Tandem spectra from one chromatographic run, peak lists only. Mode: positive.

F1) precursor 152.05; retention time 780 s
m/z | 152.0479 | 92.0480 | 89.0606 | 59.0741 | 59.0504 | 58.8936 | 58.0663
Relative | 100.0 | 12.1 | 3.1 | 15.0 | 1.6 | 0.6 | 12.1

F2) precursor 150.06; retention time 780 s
m/z | 121.0290 | 107.0588 | 98.0380 | 89.0608 | 65.0399 | 59.0503
Relative | 100.0 | 11.0 | 8.5 | 55.8 | 18.9 | 8.7

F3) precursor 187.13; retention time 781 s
m/z | 187.1270 | 181.0293 | 163.0191 | 142.0694 | 130.9390 | 105.9967 | 105.0489 | 104.9931 | 88.0225 | 83.0864
Relative | 100.0 | 1.4 | 1.1 | 3.7 | 1.3 | 1.3 | 2.0 | 88.6 | 71.8 | 9.0

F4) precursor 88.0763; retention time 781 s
m/z | 88.0766 | 72.0818 | 72.0454 | 71.0695 | 71.0503 | 70.0662
Relative | 100.0 | 22.9 | 7.2 | 0.9 | 0.7 | 23.6

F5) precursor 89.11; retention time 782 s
m/z | 73.0851 | 72.0818 | 72.0454 | 71.0695 | 70.0661
Relative | 2.9 | 100.0 | 22.3 | 2.5 | 16.1

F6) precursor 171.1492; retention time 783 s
m/z | 171.1499 | 129.0660 | 125.1079 | 114.0911 | 111.0929 | 109.1023 | 89.0719 | 83.0866 | 72.0455 | 55.0554
Relative | 100.0 | 0.9 | 1.2 | 0.5 | 0.6 | 0.6 | 45.1 | 4.1 | 21.0 | 1.1

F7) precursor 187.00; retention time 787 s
m/z | 181.0293 | 163.0188 | 142.0691 | 130.9391 | 105.0488 | 104.9931 | 88.0225 | 83.0865
Relative | 4.6 | 4.7 | 4.2 | 1.4 | 3.3 | 100.0 | 77.1 | 10.3

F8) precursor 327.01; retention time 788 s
m/z | 327.0090 | 251.0013 | 250.9778 | 174.9928 | 128.9539 | 98.9850
Relative | 4.8 | 24.2 | 1.4 | 57.4 | 1.2 | 100.0

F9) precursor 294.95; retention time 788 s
m/z | 294.9528 | 269.0351 | 254.0426 | 250.9891 | 240.0826 | 203.0907 | 184.0203 | 157.0499 | 88.0768 | 69.9041
Relative | 100.0 | 10.8 | 4.1 | 13.3 | 12.1 | 3.4 | 18.6 | 10.6 | 4.3 | 2.2

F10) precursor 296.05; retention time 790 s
m/z | 269.0351 | 254.0429 | 253.0485 | 250.9900 | 240.0820 | 232.0606 | 184.0199 | 128.9547 | 88.0767 | 71.8788
Relative | 16.6 | 8.0 | 4.4 | 39.8 | 48.1 | 7.3 | 100.0 | 5.0 | 16.2 | 4.2

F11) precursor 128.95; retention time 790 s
m/z | 112.0764 | 111.0444 | 87.0675 | 85.0770 | 83.0865 | 70.0410 | 69.0709 | 62.9827 | 57.0711 | 55.0553
Relative | 2.3 | 1.9 | 100.0 | 11.5 | 4.8 | 13.1 | 4.3 | 15.9 | 2.5 | 4.7

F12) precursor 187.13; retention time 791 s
m/z | 187.1271 | 181.0298 | 163.0189 | 142.0691 | 130.9387 | 105.9965 | 105.0490 | 104.9931 | 88.0225 | 83.0866
Relative | 100.0 | 1.9 | 3.0 | 3.9 | 1.7 | 2.9 | 1.7 | 94.1 | 69.5 | 9.7

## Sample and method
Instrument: Q Exactive
Preparation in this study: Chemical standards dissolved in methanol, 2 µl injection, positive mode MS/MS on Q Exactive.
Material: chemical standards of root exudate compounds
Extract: methanol
Method: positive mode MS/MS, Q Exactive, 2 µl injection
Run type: standard
Study: Library of exudate compounds
MassIVE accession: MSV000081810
